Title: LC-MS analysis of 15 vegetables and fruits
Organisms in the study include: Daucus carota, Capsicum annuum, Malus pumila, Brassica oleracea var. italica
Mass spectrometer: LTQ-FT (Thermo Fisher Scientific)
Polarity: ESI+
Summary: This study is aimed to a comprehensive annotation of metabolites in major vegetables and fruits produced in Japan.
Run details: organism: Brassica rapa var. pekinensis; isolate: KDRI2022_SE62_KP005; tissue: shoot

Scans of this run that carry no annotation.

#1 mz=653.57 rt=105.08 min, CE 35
190.96:17 204.65:16 212.82:42 215.26:18 218.64:12 261.02:12 355.54:23 360.22:22 383.22:100 401.14:30 458.13:35 471.26:30 513.48:40 635.22:34

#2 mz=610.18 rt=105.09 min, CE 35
264.96:3 267.02:19 280.98:8 284.88:4 298.97:3 355.03:100 370.97:5 415.02:2 591.18:3 592.61:3

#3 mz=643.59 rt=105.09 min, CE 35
253.19:49 286.00:38 294.47:76 335.32:52 382.48:25 463.19:22 468.12:44 482.36:27 489.37:57 491.38:100 527.81:66 535.46:27 562.05:42 625.04:98

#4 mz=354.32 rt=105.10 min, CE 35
267.03:3 295.21:7 313.15:100 331.08:35

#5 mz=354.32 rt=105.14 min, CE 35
129.01:2 295.22:8 313.16:100 331.05:39

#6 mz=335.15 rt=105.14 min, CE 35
170.89:14 184.96:14 198.96:8 223.01:7 225.06:100 226.99:22 232.94:5 239.10:8 265.08:5 279.08:87 281.06:7 293.19:5 294.02:7 317.25:4

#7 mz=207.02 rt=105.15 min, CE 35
165.80:100 183.76:4

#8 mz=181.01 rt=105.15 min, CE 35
139.85:100 152.90:3 163.02:3

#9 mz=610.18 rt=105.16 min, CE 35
221.10:4 266.98:17 281.26:10 355.11:100 370.88:5 414.93:3 488.25:5 564.04:3 569.37:4 576.90:4 591.33:6 592.33:17 593.08:3 600.02:5

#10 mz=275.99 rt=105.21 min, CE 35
169.83:51 173.93:95 181.86:16 187.79:6 197.95:32 199.81:47 209.91:30 215.89:29 217.93:10 227.90:100 234.87:16 240.02:8 245.92:15 257.97:49

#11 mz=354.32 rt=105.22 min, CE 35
267.07:2 295.05:4 313.06:100 329.99:2 330.96:36 333.54:4 335.95:4

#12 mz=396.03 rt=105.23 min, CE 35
233.95:7 276.02:100 287.92:4 305.93:53 335.96:6 354.88:6 360.01:5 365.40:4 366.15:5 368.06:4 374.77:5 375.53:4 377.92:20 387.34:5
